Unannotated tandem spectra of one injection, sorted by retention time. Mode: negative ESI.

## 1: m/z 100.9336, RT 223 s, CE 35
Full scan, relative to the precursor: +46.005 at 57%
big peaks, 25-100% | 54.4290	59.8326	69.6725	71.1616	72.9115	77.5491	84.0062

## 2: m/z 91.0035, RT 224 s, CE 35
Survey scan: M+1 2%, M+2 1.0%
big peaks, 25-100% | 50.5939	55.2462	57.4122	57.5179	61.3779	63.7929	64.0196	71.5847

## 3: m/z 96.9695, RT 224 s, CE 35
big peaks, 25-100% | 78.9585	79.9568

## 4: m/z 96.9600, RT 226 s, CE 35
big peaks, 25-100% | 78.9585	79.9568	96.9595

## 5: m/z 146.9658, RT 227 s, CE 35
big peaks, 25-100% | 61.9879	102.9314
mid-size peaks, 5-25% | 83.8743	89.0237	93.9219	128.1649

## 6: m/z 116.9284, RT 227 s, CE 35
big peaks, 25-100% | 99.9252	116.9278

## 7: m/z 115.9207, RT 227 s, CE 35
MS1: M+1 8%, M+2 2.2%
big peaks, 25-100% | 99.9252	115.9200
small peaks, 0-5% | 98.0241

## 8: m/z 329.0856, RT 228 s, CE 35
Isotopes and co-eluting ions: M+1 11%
big peaks, 25-100% | 61.9878	102.9329
mid-size peaks, 5-25% | 57.0672	146.9225	188.8894	271.7964	283.2642
small peaks, 0-5% | 112.9850

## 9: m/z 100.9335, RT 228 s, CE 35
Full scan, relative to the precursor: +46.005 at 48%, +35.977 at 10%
big peaks, 25-100% | 52.1546	78.7026	84.3556	93.2749

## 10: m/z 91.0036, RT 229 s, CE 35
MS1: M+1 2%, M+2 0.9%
big peaks, 25-100% | 50.2852	61.3167

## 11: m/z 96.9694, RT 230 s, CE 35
big peaks, 25-100% | 78.9585	79.9568

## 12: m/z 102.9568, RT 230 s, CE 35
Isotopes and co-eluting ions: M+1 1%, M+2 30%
big peaks, 25-100% | 78.0051	88.4744	90.3928

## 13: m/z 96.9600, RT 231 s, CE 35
big peaks, 25-100% | 78.9585	79.9568	96.9595

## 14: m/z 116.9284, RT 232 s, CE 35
big peaks, 25-100% | 99.9252	116.9278

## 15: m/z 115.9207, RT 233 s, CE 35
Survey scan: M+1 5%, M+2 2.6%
big peaks, 25-100% | 99.9252	115.9200
mid-size peaks, 5-25% | 98.0242

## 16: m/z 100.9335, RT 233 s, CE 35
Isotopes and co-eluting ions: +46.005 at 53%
big peaks, 25-100% | 52.5443	52.7367	55.8059	60.4406	62.3644	63.3774	78.3595	89.9458

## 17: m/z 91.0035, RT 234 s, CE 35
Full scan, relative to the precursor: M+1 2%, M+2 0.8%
big peaks, 25-100% | 61.8351	62.6994	79.2769

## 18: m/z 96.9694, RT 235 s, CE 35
big peaks, 25-100% | 78.9585	79.9568

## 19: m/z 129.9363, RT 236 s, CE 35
big peaks, 25-100% | 61.9879	88.0397
mid-size peaks, 5-25% | 51.9988

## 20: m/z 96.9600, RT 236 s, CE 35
big peaks, 25-100% | 78.9585	79.9568	96.9595

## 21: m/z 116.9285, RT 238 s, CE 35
big peaks, 25-100% | 99.9252	116.9278

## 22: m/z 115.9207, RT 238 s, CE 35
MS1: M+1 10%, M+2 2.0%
big peaks, 25-100% | 99.9252	115.9200
mid-size peaks, 5-25% | 98.0240

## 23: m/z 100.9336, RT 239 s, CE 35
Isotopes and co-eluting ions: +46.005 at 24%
big peaks, 25-100% | 50.8205	51.5910	59.3840	62.0322	66.2665	67.7723

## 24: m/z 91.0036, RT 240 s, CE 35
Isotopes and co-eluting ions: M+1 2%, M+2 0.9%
big peaks, 25-100% | 62.0761	70.8494	84.8033

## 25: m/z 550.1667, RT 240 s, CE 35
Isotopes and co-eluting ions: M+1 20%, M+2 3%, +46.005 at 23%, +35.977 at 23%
big peaks, 25-100% | 135.0305	150.0414	267.0725	282.0833

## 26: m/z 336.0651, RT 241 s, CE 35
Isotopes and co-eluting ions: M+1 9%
big peaks, 25-100% | 135.0305	136.0339	268.0760
mid-size peaks, 5-25% | 136.0276	243.8786	261.8893	267.0724

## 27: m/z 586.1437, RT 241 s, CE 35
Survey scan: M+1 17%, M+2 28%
big peaks, 25-100% | 150.0413	282.0832
mid-size peaks, 5-25% | 267.0724	318.0597

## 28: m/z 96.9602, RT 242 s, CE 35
big peaks, 25-100% | 78.9585	79.9568	96.9595

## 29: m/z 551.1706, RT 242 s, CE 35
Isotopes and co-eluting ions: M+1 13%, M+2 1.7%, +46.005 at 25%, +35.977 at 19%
big peaks, 25-100% | 135.0305	150.0413	267.0724	268.0761	282.0832	283.0868
mid-size peaks, 5-25% | 136.0337	151.0382	151.0446

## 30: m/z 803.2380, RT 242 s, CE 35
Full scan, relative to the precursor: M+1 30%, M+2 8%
big peaks, 25-100% | 267.0724
mid-size peaks, 5-25% | 135.0305

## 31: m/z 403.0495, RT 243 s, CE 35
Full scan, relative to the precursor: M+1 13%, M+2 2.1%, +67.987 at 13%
big peaks, 25-100% | 135.0304	267.0724	335.0594

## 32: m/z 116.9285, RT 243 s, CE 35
big peaks, 25-100% | 99.9252	116.9278

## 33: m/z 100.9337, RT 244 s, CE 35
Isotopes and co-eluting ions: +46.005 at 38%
big peaks, 25-100% | 50.8787	53.0265	58.6702	68.1147	75.5380	75.5405	91.3262

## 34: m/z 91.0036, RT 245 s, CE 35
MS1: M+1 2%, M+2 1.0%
big peaks, 25-100% | 64.9599	79.3909	83.8087	87.0873

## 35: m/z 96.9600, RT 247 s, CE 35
big peaks, 25-100% | 78.9585	79.9568	96.9595

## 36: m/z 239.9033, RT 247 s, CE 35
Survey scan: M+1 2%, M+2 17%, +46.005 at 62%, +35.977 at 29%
big peaks, 25-100% | 110.0241	151.9225	167.9174
mid-size peaks, 5-25% | 166.8900	174.1664	183.9120

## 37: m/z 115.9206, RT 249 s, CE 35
big peaks, 25-100% | 99.9252	115.9200
mid-size peaks, 5-25% | 54.1473	59.9890	79.1446	81.4002

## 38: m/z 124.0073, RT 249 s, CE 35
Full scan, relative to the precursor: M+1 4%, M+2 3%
big peaks, 25-100% | 51.5012	52.2286	54.7540	54.7726	61.4807	74.5195	79.9567	97.1787	107.3886	107.6499	113.3972	120.6516	124.0065

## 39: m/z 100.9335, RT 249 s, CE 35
big peaks, 25-100% | 66.4237	68.7095	73.0498	74.1311

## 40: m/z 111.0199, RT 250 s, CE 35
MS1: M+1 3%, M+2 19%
big peaks, 25-100% | 53.6594	54.2984	63.7808	64.1395	78.9584	85.5006	97.8684	111.0193

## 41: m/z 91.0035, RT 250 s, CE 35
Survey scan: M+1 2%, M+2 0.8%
big peaks, 25-100% | 69.5310	72.2766	72.4691	72.5857	75.8140	75.8822	80.4243	82.3733

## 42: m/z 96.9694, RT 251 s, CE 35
big peaks, 25-100% | 78.9585	79.9568

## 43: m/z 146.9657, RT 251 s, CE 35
big peaks, 25-100% | 61.9879	102.9312
mid-size peaks, 5-25% | 61.9423	73.9054	113.1171	133.1019	143.9766

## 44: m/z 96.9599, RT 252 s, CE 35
big peaks, 25-100% | 78.9585	79.9568	96.9595

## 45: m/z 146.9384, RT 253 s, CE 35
big peaks, 25-100% | 61.9877	101.0567	102.9312	129.9881	142.9578

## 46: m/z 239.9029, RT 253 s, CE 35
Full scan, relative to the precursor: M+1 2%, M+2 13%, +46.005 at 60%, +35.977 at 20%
big peaks, 25-100% | 56.9972	76.0923	76.9561	151.9226

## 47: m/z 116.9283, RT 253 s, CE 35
big peaks, 25-100% | 99.9252	116.9279

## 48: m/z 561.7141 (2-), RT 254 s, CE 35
big peaks, 25-100% | 561.7117
mid-size peaks, 5-25% | 124.0396	128.0346	157.0318	173.4612	173.4690	242.0774	394.1849	469.2533	539.6972	540.2075	552.7048	834.7996	962.3337

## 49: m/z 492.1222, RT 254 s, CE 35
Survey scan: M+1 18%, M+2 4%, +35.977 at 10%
big peaks, 25-100% | 61.9879	135.0304	429.1247	445.9553
mid-size peaks, 5-25% | 50.9106	58.0104	116.9282	199.9905	293.8995	401.9655

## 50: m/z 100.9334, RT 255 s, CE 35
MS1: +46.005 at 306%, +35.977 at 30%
big peaks, 25-100% | 50.2526	51.0133	55.0361	73.3785	88.1542

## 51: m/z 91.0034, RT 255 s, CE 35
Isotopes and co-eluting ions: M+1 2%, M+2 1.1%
big peaks, 25-100% | 69.3659	74.0021	84.2898

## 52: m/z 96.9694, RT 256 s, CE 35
big peaks, 25-100% | 78.9585	79.9568

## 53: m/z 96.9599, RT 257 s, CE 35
big peaks, 25-100% | 78.9585	79.9568	96.9595

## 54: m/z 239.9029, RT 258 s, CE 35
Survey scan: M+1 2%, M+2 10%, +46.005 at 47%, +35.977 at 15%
big peaks, 25-100% | 101.0260	110.0241	149.9068	151.9223	167.9175

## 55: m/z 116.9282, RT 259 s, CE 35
big peaks, 25-100% | 99.9252	116.9278
mid-size peaks, 5-25% | 73.0288

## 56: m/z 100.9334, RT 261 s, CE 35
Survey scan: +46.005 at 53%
big peaks, 25-100% | 51.7875	51.9316	55.2242	56.6886	57.9120	58.5163	75.1694	75.8096	90.0623

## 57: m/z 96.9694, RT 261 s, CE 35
big peaks, 25-100% | 78.9585	79.9568

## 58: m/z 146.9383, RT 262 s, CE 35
big peaks, 25-100% | 61.9878	102.9309
mid-size peaks, 5-25% | 53.5788	54.5236	58.2364	61.5046	79.4095	87.4084	95.5566	101.4302	116.6072	138.0517

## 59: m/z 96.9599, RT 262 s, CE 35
big peaks, 25-100% | 78.9585	79.9568	96.9595

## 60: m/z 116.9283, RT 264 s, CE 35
big peaks, 25-100% | 99.9252	116.9278
small peaks, 0-5% | 73.0288

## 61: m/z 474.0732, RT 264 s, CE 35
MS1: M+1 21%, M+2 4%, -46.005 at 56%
big peaks, 25-100% | 218.9978	265.0032
mid-size peaks, 5-25% | 101.9403	126.9355	145.9301	175.0080	221.0134	237.0083	382.0605
small peaks, 0-5% | 82.9458	216.9824

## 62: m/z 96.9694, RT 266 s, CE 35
big peaks, 25-100% | 78.9585	79.9568

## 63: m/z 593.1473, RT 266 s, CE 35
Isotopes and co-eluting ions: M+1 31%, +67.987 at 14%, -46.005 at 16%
big peaks, 25-100% | 265.0031	384.0761
mid-size peaks, 5-25% | 126.9355	218.9978	221.0134	237.0088	382.0611
small peaks, 0-5% | 175.0077

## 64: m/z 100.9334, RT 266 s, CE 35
big peaks, 25-100% | 50.8891	62.4838	67.9211	75.9057	95.2402

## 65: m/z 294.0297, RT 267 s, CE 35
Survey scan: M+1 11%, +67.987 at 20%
big peaks, 25-100% | 127.9659	147.0444	164.0707	173.9713	294.0284
mid-size peaks, 5-25% | 56.9482	122.0819	124.0065	146.9604	167.9413

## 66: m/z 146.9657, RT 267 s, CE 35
big peaks, 25-100% | 61.9879
mid-size peaks, 5-25% | 88.9428	102.9311	105.1290	108.0513	108.8780	116.9917

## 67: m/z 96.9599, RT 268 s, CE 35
big peaks, 25-100% | 78.9585	79.9568	96.9595

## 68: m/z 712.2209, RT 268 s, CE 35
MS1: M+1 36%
big peaks, 25-100% | 384.0761

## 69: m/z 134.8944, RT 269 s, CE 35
big peaks, 25-100% | 92.0248	99.9250	134.8939
mid-size peaks, 5-25% | 50.9462	65.9086

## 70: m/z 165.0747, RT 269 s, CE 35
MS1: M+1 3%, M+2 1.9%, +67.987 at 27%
big peaks, 25-100% | 78.9585	96.9595	96.9690	148.0477
mid-size peaks, 5-25% | 147.0441	165.0743
small peaks, 0-5% | 79.9567	108.9363	136.9315

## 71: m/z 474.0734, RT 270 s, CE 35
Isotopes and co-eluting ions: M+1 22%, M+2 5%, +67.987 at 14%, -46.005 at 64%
big peaks, 25-100% | 218.9979	265.0032
mid-size peaks, 5-25% | 126.9354	145.9300	175.0079	221.0134	237.0084	382.0615

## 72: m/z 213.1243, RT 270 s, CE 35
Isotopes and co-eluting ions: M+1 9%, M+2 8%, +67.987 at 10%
big peaks, 25-100% | 93.1087	114.0552	213.1233
mid-size peaks, 5-25% | 95.8554	134.1108

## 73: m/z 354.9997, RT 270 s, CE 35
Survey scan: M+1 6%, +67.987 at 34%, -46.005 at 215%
big peaks, 25-100% | 101.9403	145.9300
mid-size peaks, 5-25% | 88.0401	148.8080	148.8152	153.9198	308.7393
small peaks, 0-5% | 83.9239	87.9542	98.0153	143.0673	188.0121	225.2182	242.7971

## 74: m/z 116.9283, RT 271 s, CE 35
big peaks, 25-100% | 99.9252	116.9278
mid-size peaks, 5-25% | 73.0289

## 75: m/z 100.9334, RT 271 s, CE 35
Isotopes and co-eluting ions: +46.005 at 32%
big peaks, 25-100% | 62.9549	91.8332

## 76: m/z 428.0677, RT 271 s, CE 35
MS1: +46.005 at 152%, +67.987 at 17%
big peaks, 25-100% | 218.9977	221.0146	265.0033
mid-size peaks, 5-25% | 157.0338	178.8995	206.2140	232.1203

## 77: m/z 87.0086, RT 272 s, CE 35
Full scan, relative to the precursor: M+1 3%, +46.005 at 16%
big peaks, 25-100% | 59.1896	87.0082

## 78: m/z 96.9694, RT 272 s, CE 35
big peaks, 25-100% | 78.9585	79.9568

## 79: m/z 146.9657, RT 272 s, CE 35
big peaks, 25-100% | 61.9879	102.9312
mid-size peaks, 5-25% | 57.9493	70.1016	94.9169

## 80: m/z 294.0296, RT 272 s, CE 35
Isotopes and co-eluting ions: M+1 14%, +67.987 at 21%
big peaks, 25-100% | 124.0065	127.9657	147.0442	148.8133	148.8209	164.0707	173.9710	294.0278
mid-size peaks, 5-25% | 80.0394	96.1003	148.0951	148.8839	157.0483	266.8591

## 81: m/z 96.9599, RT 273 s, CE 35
big peaks, 25-100% | 78.9585	79.9568	96.9595

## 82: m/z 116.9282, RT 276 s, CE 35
big peaks, 25-100% | 99.9252	116.9278
mid-size peaks, 5-25% | 73.0289

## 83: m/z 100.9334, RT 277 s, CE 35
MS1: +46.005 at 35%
big peaks, 25-100% | 51.9105	73.9566	82.0552	96.0737

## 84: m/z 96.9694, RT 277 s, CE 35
big peaks, 25-100% | 78.9585	79.9568

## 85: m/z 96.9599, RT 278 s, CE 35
big peaks, 25-100% | 78.9585	79.9568	96.9595

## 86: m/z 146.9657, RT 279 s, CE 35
big peaks, 25-100% | 61.9879	102.9310
mid-size peaks, 5-25% | 57.9469	58.9141	83.0071	140.9085

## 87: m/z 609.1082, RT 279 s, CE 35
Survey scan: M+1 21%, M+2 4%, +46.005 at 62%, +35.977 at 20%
big peaks, 25-100% | 78.9582	134.0462	150.0410	366.0204	384.0310	609.1082
mid-size peaks, 5-25% | 117.0438	149.0732	165.8623	216.1105	470.9634	547.8976

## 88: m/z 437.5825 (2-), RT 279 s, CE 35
big peaks, 25-100% | 134.0464	173.4690	437.5810
mid-size peaks, 5-25% | 58.0021	78.9584	96.9689	110.0351	211.0003	322.0408	546.9852	547.1157	632.7884	741.1135	787.5452

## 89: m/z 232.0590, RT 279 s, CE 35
big peaks, 25-100% | 129.9355	142.9431	147.0442	164.0708
mid-size peaks, 5-25% | 62.8865	85.9456	98.9538	148.8075	148.8150	153.9750	157.9302	186.9329	187.9404	203.0698

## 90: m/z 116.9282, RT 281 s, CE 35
big peaks, 25-100% | 99.9252	116.9278
small peaks, 0-5% | 73.0290

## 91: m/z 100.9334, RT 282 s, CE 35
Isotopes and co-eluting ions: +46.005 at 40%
big peaks, 25-100% | 55.9558	91.1083	97.9319

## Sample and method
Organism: Homo sapiens
Instrument: Thermo Fusion Tribrid Orbitrap
Sample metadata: material: colon biopsy; clinical group: ulcerative colitis; treatment: before FMT-AID; sample source: Biopsy; chromatography: Reversed phase; ACQUITY UPLC CSH C18 (100 x 1 mm, 1.7 um)
Dataset: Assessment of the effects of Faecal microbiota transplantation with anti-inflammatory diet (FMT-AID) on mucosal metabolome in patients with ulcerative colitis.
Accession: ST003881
